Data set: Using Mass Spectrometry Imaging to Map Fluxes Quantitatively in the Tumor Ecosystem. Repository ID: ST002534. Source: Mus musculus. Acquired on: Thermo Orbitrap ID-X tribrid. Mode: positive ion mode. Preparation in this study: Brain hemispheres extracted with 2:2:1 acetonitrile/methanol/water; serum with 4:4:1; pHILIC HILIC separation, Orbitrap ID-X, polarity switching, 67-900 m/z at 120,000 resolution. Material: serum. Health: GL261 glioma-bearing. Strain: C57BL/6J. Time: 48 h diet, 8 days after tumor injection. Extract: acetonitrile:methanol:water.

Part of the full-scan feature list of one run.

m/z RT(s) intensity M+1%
153.041 235 7.4e5 7
118.086 237 6.7e7 -
204.123 239 3.8e7 -
85.028 239 1.3e6 -
86.096 239 1.1e6 -
118.088 241 1.1e6 -
118.086 243 1.1e8 8
235.165 243 2.3e6 10
204.117 243 3.8e5 -
119.083 243 3.5e5 -
140.068 243 2.4e5 -
144.102 245 4.1e5 9
204.128 245 3.9e5 22
205.120 245 2.3e5 -
204.127 245 2.3e5 -
204.123 247 6.7e7 18
206.129 247 2.1e7 7
86.096 247 4.6e6 -
85.028 247 2.3e6 3
118.089 247 5.5e5 -
145.049 247 3.1e5 13
118.089 249 8.8e5 14
118.090 249 2.3e5 -
118.091 249 2.0e5 -
118.083 251 3.8e5 -
137.049 251 3.7e5 13
137.046 253 4.4e7 0
138.049 253 4.9e6 -
269.088 253 2.3e6 18
537.169 253 6.2e5 40
274.105 253 5.0e5 12
140.056 253 3.8e5 -
110.035 253 3.7e5 8
542.185 253 2.9e5 33
119.035 253 2.7e5 7
272.098 253 2.7e5 -
540.179 253 2.0e5 -
291.070 255 4.2e5 19
202.119 257 5.3e5 23
137.046 260 3.0e7 -
132.102 262 1.3e7 0
209.092 262 3.1e5 10
86.096 264 7.2e6 6
133.105 264 9.4e5 3
69.070 264 2.6e5 -
212.095 266 2.2e6 -
132.102 268 1.3e7 0
248.149 268 3.6e5 14
176.128 268 3.0e5 7
150.058 270 1.1e6 -
138.055 272 6.7e5 6
166.086 276 3.0e5 7
112.051 279 1.5e6 -
104.053 279 1.4e6 8
102.055 279 2.9e5 -
150.058 281 9.5e6 10
133.032 281 3.0e6 9
188.128 281 2.2e5 9
205.097 283 5.1e6 -
112.051 283 2.5e6 16
104.071 283 1.9e6 4
177.044 283 1.5e6 -
244.093 283 4.5e5 11
115.061 283 1.9e5 -
122.096 285 5.6e6 -
118.065 285 2.5e6 11
188.065 287 2.4e5 -
188.070 289 3.1e7 12
205.097 289 1.4e7 12
146.060 289 4.0e6 9
118.065 289 3.8e6 8
144.081 289 2.5e6 10
104.071 289 1.7e6 4
159.092 289 1.2e6 8
170.060 289 1.1e6 9
132.081 289 1.0e6 8
181.038 289 5.4e5 -
117.057 289 4.6e5 -
409.187 289 3.9e5 19
91.054 289 3.5e5 5
143.073 289 3.4e5 10
115.054 289 3.2e5 8
142.065 289 2.2e5 8
130.065 289 2.1e5 8
160.076 289 2.0e5 9
232.044 296 1.8e5 -
177.043 298 2.3e6 -
179.041 298 2.2e6 -
118.086 298 2.1e6 -
181.038 298 7.1e5 -
72.081 298 6.4e5 -
88.064 298 2.7e5 -
115.050 300 7.7e5 -
133.061 300 4.0e5 18
90.055 300 2.7e5 -
713.067 302 1.9e6 7
338.050 302 1.6e6 -
711.070 302 1.5e6 -
340.047 302 1.3e6 -
130.086 302 1.2e6 4
285.047 302 1.1e6 -
717.061 302 8.4e5 -
709.073 302 7.9e5 7
336.053 302 7.9e5 -
70.065 302 7.9e5 -
287.044 302 6.5e5 -
153.041 302 6.1e5 9
283.050 302 6.0e5 -
342.044 302 5.1e5 -
719.058 302 3.5e5 -
84.081 302 3.1e5 -
446.054 302 2.0e5 -
289.041 302 1.8e5 -
118.086 304 1.4e7 6
122.096 306 8.0e6 -
169.036 306 3.1e6 14
212.095 306 2.8e6 8
79.042 306 5.4e5 7
160.097 306 2.7e5 -
116.071 308 9.4e7 0
72.081 308 6.3e6 5
81.045 308 4.5e5 -
163.054 308 3.3e5 14
70.066 308 2.0e5 -
116.071 310 9.1e7 0
70.065 310 1.1e7 11
122.096 310 8.5e6 -
119.081 310 3.0e6 -
120.084 310 1.5e6 4
130.159 310 1.3e6 -
171.113 310 9.8e5 10
92.037 310 8.8e5 -
231.134 310 8.4e5 13
121.087 310 8.4e5 6
102.128 310 5.6e5 -
100.076 310 5.4e5 9
120.102 310 4.6e5 10
73.075 310 4.5e5 -
227.175 310 4.3e5 19
117.068 310 3.8e5 -
202.180 310 3.4e5 10
168.069 310 3.4e5 -
80.049 310 3.3e5 -
123.080 310 3.1e5 13
91.029 310 2.9e5 -
194.085 310 2.9e5 -
393.329 310 2.8e5 70
150.112 310 2.2e5 -
194.048 310 2.1e5 -
371.316 310 2.1e5 19
138.053 310 2.1e5 -
105.045 310 1.8e5 -
70.065 312 9.4e6 -
117.074 312 8.6e6 1
144.982 312 4.2e6 4
225.196 312 3.3e5 14
219.019 312 3.1e5 -
233.915 312 2.6e5 -
121.966 312 2.4e5 -
116.067 312 2.0e5 -
130.159 317 8.5e5 -
146.081 319 3.2e5 8
152.057 319 2.8e5 8
229.155 319 2.4e5 13
170.092 321 7.9e6 8
104.071 321 3.9e5 -
126.103 321 3.0e5 4
95.060 321 2.9e5 5
162.112 323 7.1e7 18
91.054 323 1.2e6 -
122.097 325 4.6e6 -
189.123 325 5.9e5 18
84.081 325 2.4e5 -
191.130 325 2.2e5 -
162.112 327 1.6e8 8
136.076 327 6.6e6 8
102.091 327 1.2e6 4
103.039 327 1.0e6 3
163.110 327 5.0e5 6
85.028 327 1.9e5 -
182.081 329 1.6e7 9
165.055 329 4.5e6 9
119.049 329 2.5e6 6
118.065 329 2.4e6 7
123.044 329 2.4e6 6
95.049 329 1.5e6 5
147.044 329 1.4e6 7
162.109 329 1.3e6 -
118.086 329 1.1e6 -
162.108 329 1.0e6 -
162.107 329 4.7e5 -
188.071 329 3.8e5 -
204.123 329 3.3e5 -
162.118 329 3.1e5 -
92.058 329 2.8e5 -
363.155 329 2.5e5 14
137.046 329 2.3e5 -
121.065 329 2.0e5 -
160.133 331 3.6e7 8
136.076 331 7.0e6 8
162.108 331 8.7e5 -
92.037 331 5.1e5 -
101.060 331 2.7e5 -
146.118 334 4.2e6 7
124.039 334 2.1e5 -
235.913 334 2.1e5 -
160.137 334 2.0e5 -
174.185 336 2.7e6 9
166.053 336 8.1e5 8
147.022 336 1.8e5 -
146.980 338 1.4e6 -
104.071 338 1.1e6 5
158.190 338 2.4e5 10
144.982 340 3.1e6 -
81.045 340 2.7e5 -
104.071 342 1.2e6 4
175.108 344 6.7e5 8
122.096 347 4.0e6 0
171.113 347 6.5e5 -
212.095 349 2.1e6 -
234.077 349 2.7e5 5
286.140 349 1.8e5 13
229.118 351 3.6e5 13
120.065 353 5.1e5 -
204.117 355 4.8e5 -
74.060 357 1.4e6 5
120.066 359 1.0e7 6
102.055 359 3.0e6 5
126.022 364 1.6e7 5
120.065 364 1.3e7 5
102.055 364 3.6e6 4
74.060 364 2.5e6 3
245.080 364 3.2e5 7
495.110 364 2.0e5 15
126.022 366 1.7e7 5
251.037 366 1.1e6 7
108.011 366 4.0e5 -
376.051 366 2.0e5 12
501.066 366 1.8e5 17
133.078 368 2.1e5 -
126.022 370 1.1e7 7
132.066 370 4.8e6 6
122.097 370 3.9e6 -
86.060 370 7.1e5 5
258.110 372 3.4e7 -
261.120 372 2.6e7 8
259.113 372 1.1e7 -
260.117 372 7.1e6 -
132.066 372 6.1e6 5
90.055 372 5.4e6 -
93.065 372 2.5e6 -
104.107 372 2.0e6 8
130.159 372 1.8e6 10
230.096 372 1.3e6 8
308.091 372 5.4e5 -
222.108 372 4.7e5 -
204.117 372 4.6e5 -
184.073 372 4.0e5 -
241.129 372 4.0e5 -
186.106 372 3.3e5 -
310.098 372 2.7e5 -
224.114 372 2.6e5 -
221.104 372 2.4e5 -
309.094 372 2.3e5 -
223.111 372 2.2e5 -
311.101 372 1.9e5 -
201.107 372 1.8e5 -
122.096 374 6.4e6 -
132.067 374 1.8e6 16
132.079 374 1.6e6 15
133.074 374 1.2e6 -
102.128 374 9.0e5 -
133.082 374 3.1e5 -
132.072 374 2.9e5 -
132.077 376 1.3e8 0
90.055 376 9.3e6 14
93.065 376 2.6e6 -
133.080 378 2.3e7 0
114.066 378 2.0e6 13
132.074 378 6.5e5 -
84.044 378 2.9e5 -
132.082 378 1.9e5 -
87.055 378 1.8e5 -
132.077 380 1.2e8 0
90.055 380 1.0e7 13
133.074 380 1.4e6 17
90.055 382 1.0e7 13
148.060 382 1.3e6 -
150.067 382 1.0e6 -
149.064 382 9.4e5 -
151.071 382 8.1e5 -
152.074 382 2.8e5 -
131.053 384 5.5e5 -
147.076 386 4.8e6 -
130.050 386 4.7e6 2
190.119 386 3.0e5 -
86.051 388 2.7e6 4
147.076 391 2.4e7 -
130.050 391 2.4e7 0
149.083 391 1.8e7 -
132.057 391 1.7e7 1
148.080 391 1.5e7 -
131.053 391 1.4e7 1
150.086 391 1.4e7 0
151.090 391 6.3e6 -
84.044 391 6.2e6 -
134.063 391 5.9e6 -
86.051 391 4.6e6 2
85.048 391 3.8e6 -
144.982 391 3.2e6 4
102.128 391 2.1e6 5
87.054 391 1.9e6 -
212.095 391 1.4e6 9
92.037 391 6.9e5 -
102.074 391 5.9e5 -
79.042 391 5.3e5 -
124.087 391 5.2e5 -
169.058 391 5.1e5 -
170.092 391 5.0e5 11
144.175 391 4.3e5 7
171.065 391 4.3e5 -
296.156 391 4.1e5 -
297.159 391 4.0e5 -
172.068 391 3.5e5 -
81.045 391 3.5e5 10
295.152 391 3.5e5 -
202.180 391 3.4e5 19
170.062 391 3.0e5 -
298.162 391 2.7e5 -
293.145 391 2.5e5 -
158.154 391 2.4e5 18
282.120 391 2.2e5 22
235.913 391 2.1e5 -
233.915 391 2.1e5 -
393.329 391 2.1e5 17
168.069 391 2.0e5 -
133.060 393 1.4e7 1
148.080 393 1.3e7 -
122.096 393 6.1e6 -
88.058 393 1.4e6 -
101.071 393 9.8e5 -
103.078 393 6.4e5 -
184.073 393 5.8e5 -
162.076 393 5.1e5 -
104.081 393 2.0e5 -
149.083 395 1.6e7 -
131.053 395 1.4e7 1
144.066 395 1.8e5 -
85.048 397 2.4e6 -
162.112 397 2.2e5 -
110.071 399 1.3e6 -
138.091 399 6.5e5 -
79.042 399 3.5e5 -
156.077 403 2.8e6 8
98.984 403 2.5e5 -
104.071 406 1.9e5 -
118.061 408 8.5e5 -
170.092 408 3.6e5 -
93.045 408 3.2e5 -
95.060 408 1.9e5 5
156.077 410 4.0e6 6
110.071 410 2.6e6 -
106.050 410 1.7e6 -
119.065 410 9.1e5 -
83.060 410 6.2e5 10
107.053 410 5.5e5 -
279.129 410 4.4e5 -
109.060 410 3.8e5 -
278.126 410 3.7e5 -
280.132 410 3.3e5 -
108.057 410 3.0e5 -
281.136 410 2.9e5 -
277.122 410 2.6e5 -
276.119 410 2.2e5 -
76.039 410 2.1e5 6
88.039 410 2.1e5 -
106.050 412 1.7e6 -
120.068 412 5.3e5 -
122.096 414 3.8e6 -
118.061 414 2.5e6 -
110.071 414 2.1e6 -
144.982 414 1.7e6 -
119.065 414 1.2e6 -
160.080 414 6.4e5 -
132.077 417 7.3e5 15
118.086 417 4.2e5 -
162.113 417 2.6e5 -
159.077 421 3.8e6 -
176.103 421 3.6e6 -
160.080 421 3.4e6 -
177.106 421 3.2e6 -
161.083 421 1.4e6 -
178.110 421 1.3e6 -
162.086 421 1.2e6 -
179.113 421 1.1e6 -
163.090 421 6.8e5 -
180.116 421 6.6e5 -
198.085 421 6.4e5 -
199.088 421 5.8e5 -
70.065 421 4.9e5 -
